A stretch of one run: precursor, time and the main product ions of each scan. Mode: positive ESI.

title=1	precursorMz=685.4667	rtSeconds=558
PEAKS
{85.0309, 1}
{137.0701, 1}
{187.0907, 1}
{189.1057, 1}
{213.1094, 1}
{231.1220, 1}
{261.1729, 1}
{297.1727, 1}
{303.1822, 1}
{329.1996, 2}
{343.1804, 1}
{369.1952, 21}
{370.1985, 5}
{371.2050, 1}
{387.2072, 3}
{388.2084, 1}
{429.2196, 11}
{430.2220, 3}
{625.4449, 7}
{626.4484, 3}
{627.4523, 1}
{682.5988, 2}
{683.5983, 1}
{685.4662, 100}
$$$$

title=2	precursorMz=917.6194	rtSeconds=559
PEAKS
{104.0758, 5}
{149.0354, 5}
{163.0881, 6}
{219.1577, 7}
{259.1529, 8}
{267.1058, 5}
{305.9697, 18}
{415.1686, 100}
{416.1714, 26}
{471.2334, 100}
{472.2352, 36}
{473.2420, 6}
{518.3482, 5}
{527.2968, 94}
{528.2981, 31}
{529.3069, 7}
{563.2271, 26}
{564.2285, 9}
{581.2382, 35}
{582.2404, 18}
{583.3655, 12}
{584.3692, 6}
{619.2936, 16}
{620.2940, 7}
{625.2206, 13}
{637.3019, 25}
{638.3069, 8}
{639.2881, 5}
{675.3526, 21}
{676.3541, 10}
{693.3679, 18}
{694.3726, 5}
{731.4172, 20}
{732.4160, 13}
{774.5494, 5}
{914.6171, 9}
$$$$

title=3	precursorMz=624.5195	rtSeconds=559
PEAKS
{393.9635, 3}
{455.9826, 3}
{475.9882, 2}
{477.9853, 5}
{540.0044, 13}
{558.0134, 4}
{622.0289, 100}
{624.5205, 12}
$$$$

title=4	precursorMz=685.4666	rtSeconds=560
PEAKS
{84.9935, 4}
{95.0513, 2}
{101.0392, 1}
{108.0133, 1}
{121.0723, 1}
{123.0110, 1}
{169.9734, 2}
{213.1101, 1}
{267.1060, 1}
{279.1634, 1}
{290.1254, 1}
{308.1361, 2}
{350.2952, 4}
{366.2934, 2}
{367.2762, 2}
{369.1956, 16}
{370.1962, 3}
{387.2070, 2}
{414.2983, 1}
{429.2185, 23}
{430.2202, 7}
{431.2278, 1}
{432.2509, 1}
{516.3285, 1}
{558.4878, 1}
{576.3629, 1}
{625.4473, 5}
{626.4419, 2}
{628.4543, 3}
{629.4645, 1}
{682.5974, 15}
{683.3588, 1}
{683.4449, 1}
{683.5054, 3}
{683.6025, 10}
{685.4675, 100}
$$$$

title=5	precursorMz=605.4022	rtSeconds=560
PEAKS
{121.0346, 1}
{133.0353, 2}
{135.0547, 1}
{151.0494, 1}
{161.0346, 5}
{163.0509, 2}
{179.0486, 5}
{189.0375, 1}
{197.0605, 2}
{207.0463, 13}
{208.0490, 1}
{225.0575, 34}
{226.0630, 4}
{227.0647, 1}
{243.0702, 1}
{279.1608, 1}
{281.1247, 2}
{297.1729, 2}
{299.1372, 2}
{321.1185, 3}
{355.2169, 2}
{377.1917, 1}
{381.1445, 2}
{433.2481, 14}
{434.2502, 3}
{489.3154, 3}
{490.3105, 1}
{493.2752, 12}
{494.2760, 3}
{495.2780, 1}
{545.3799, 23}
{546.3802, 7}
{547.3913, 2}
{602.4387, 7}
{603.4459, 6}
{605.4016, 100}
$$$$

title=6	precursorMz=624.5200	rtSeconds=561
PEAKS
{393.9649, 3}
{455.9825, 2}
{475.9907, 2}
{477.9851, 5}
{540.0045, 12}
{558.0164, 4}
{622.0286, 100}
{624.5190, 10}
$$$$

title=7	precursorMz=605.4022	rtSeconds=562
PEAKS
{121.0717, 1}
{133.0368, 3}
{151.0507, 1}
{161.0365, 5}
{163.0538, 1}
{179.0489, 4}
{181.0636, 1}
{181.1045, 1}
{189.0359, 1}
{197.0603, 3}
{207.0452, 11}
{225.0580, 37}
{226.0659, 3}
{227.0658, 1}
{281.1250, 1}
{299.1365, 2}
{321.1256, 1}
{352.3878, 1}
{353.1617, 1}
{377.1899, 1}
{378.1866, 2}
{381.1421, 1}
{433.2504, 15}
{434.2553, 4}
{435.2567, 1}
{489.3115, 1}
{490.3092, 3}
{491.3126, 2}
{493.2742, 12}
{494.2798, 3}
{545.3795, 25}
{546.3817, 8}
{547.3788, 1}
{602.4420, 16}
{603.4445, 9}
{605.4016, 100}
$$$$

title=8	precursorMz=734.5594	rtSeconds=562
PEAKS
{81.0333, 4}
{95.0540, 5}
{109.0712, 4}
{119.0562, 6}
{123.0890, 5}
{131.0584, 4}
{135.0926, 4}
{149.1078, 7}
{182.0350, 13}
{184.0520, 100}
{185.0557, 6}
{203.1604, 4}
{257.2120, 12}
{269.2120, 5}
{274.2389, 8}
{280.2522, 12}
{307.2878, 7}
{321.3061, 4}
{322.3048, 4}
{361.2645, 35}
{362.2697, 12}
{366.2943, 6}
{376.2890, 12}
{377.2905, 5}
{383.3618, 5}
{430.2933, 7}
{432.3154, 7}
{434.3294, 4}
{449.2625, 5}
{468.2853, 6}
{554.4926, 5}
{613.5511, 9}
{731.5229, 6}
{732.5269, 4}
{732.6097, 7}
{734.5594, 10}
$$$$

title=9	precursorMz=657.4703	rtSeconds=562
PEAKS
{84.9942, 6}
{137.0305, 5}
{262.2360, 14}
{264.2525, 12}
{276.2572, 16}
{280.2505, 9}
{296.2510, 6}
{323.1845, 10}
{334.3028, 17}
{335.3091, 6}
{339.1817, 17}
{341.1992, 68}
{342.2048, 13}
{343.2031, 6}
{399.2059, 16}
{500.4775, 24}
{501.4802, 9}
{502.4954, 8}
{514.4964, 37}
{515.4935, 15}
{516.4753, 11}
{518.4879, 24}
{519.4949, 10}
{520.4977, 14}
{532.5065, 36}
{533.5070, 15}
{534.4846, 17}
{535.4933, 6}
{536.5027, 11}
{595.4272, 8}
{597.4476, 100}
{598.4525, 40}
{599.4720, 6}
{654.5368, 8}
{655.4537, 31}
{657.4719, 30}
$$$$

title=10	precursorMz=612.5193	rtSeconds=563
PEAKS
{83.0508, 1}
{84.9945, 19}
{97.0694, 2}
{109.0702, 2}
{111.0519, 1}
{121.0718, 2}
{123.0879, 1}
{135.0881, 1}
{144.0764, 5}
{145.0795, 1}
{153.1380, 1}
{177.1427, 5}
{178.1451, 1}
{195.1539, 7}
{196.1594, 1}
{239.2199, 5}
{240.2224, 1}
{257.2324, 4}
{275.2454, 1}
{295.1755, 1}
{297.1935, 23}
{298.1967, 6}
{337.1674, 1}
{339.1858, 1}
{355.1818, 2}
{356.2677, 2}
{357.1958, 4}
{359.2143, 1}
{609.3451, 1}
{609.4146, 2}
{609.5120, 1}
{609.6697, 1}
{610.3394, 1}
{610.4182, 2}
{610.5051, 2}
{612.5195, 100}
$$$$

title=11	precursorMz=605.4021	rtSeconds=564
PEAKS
{123.0535, 3}
{177.0691, 2}
{179.0483, 4}
{184.0461, 3}
{184.8693, 2}
{197.0593, 3}
{207.0445, 11}
{208.0524, 4}
{225.0574, 31}
{226.0620, 6}
{281.1248, 4}
{283.2549, 2}
{284.7984, 3}
{317.1576, 3}
{317.2013, 2}
{321.1190, 3}
{351.1777, 3}
{353.2025, 3}
{355.1690, 3}
{355.2156, 4}
{377.1893, 3}
{433.2507, 9}
{434.2633, 2}
{489.3109, 4}
{490.3118, 13}
{491.3111, 5}
{493.2738, 15}
{494.2888, 3}
{498.1971, 4}
{545.3763, 18}
{546.3837, 7}
{602.4391, 64}
{602.5633, 3}
{603.2297, 3}
{603.4441, 35}
{605.4020, 100}
$$$$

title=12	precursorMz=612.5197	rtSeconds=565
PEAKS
{83.0511, 2}
{84.9941, 12}
{85.9969, 2}
{93.0356, 1}
{95.0531, 3}
{97.0672, 1}
{107.0547, 1}
{109.0705, 2}
{123.0136, 1}
{123.0887, 1}
{135.0899, 1}
{137.1063, 1}
{144.0759, 3}
{169.0294, 1}
{177.1420, 7}
{178.1431, 1}
{195.1543, 8}
{196.1586, 1}
{239.2219, 2}
{240.2229, 1}
{257.2317, 5}
{258.2355, 1}
{275.2463, 1}
{297.1938, 26}
{298.1973, 4}
{337.1667, 1}
{355.1787, 5}
{356.1820, 1}
{356.2721, 2}
{357.1982, 2}
{609.3369, 2}
{609.4097, 2}
{609.5022, 2}
{610.4173, 1}
{610.5006, 2}
{612.5187, 100}
$$$$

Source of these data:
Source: Sarcophyton glaucum
Mass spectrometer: maXis
Method: C18 reverse phase, ESI positive, maXis
Extract: dichloromethane-methanol (1:1)
Material: soft coral crude extract
Latitude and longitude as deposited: 7.54 N, 134.47 E
Setting: West Channel
Strain: S. glaucum clade F
Project: Sarcophyton coral samples from Palau
Tags: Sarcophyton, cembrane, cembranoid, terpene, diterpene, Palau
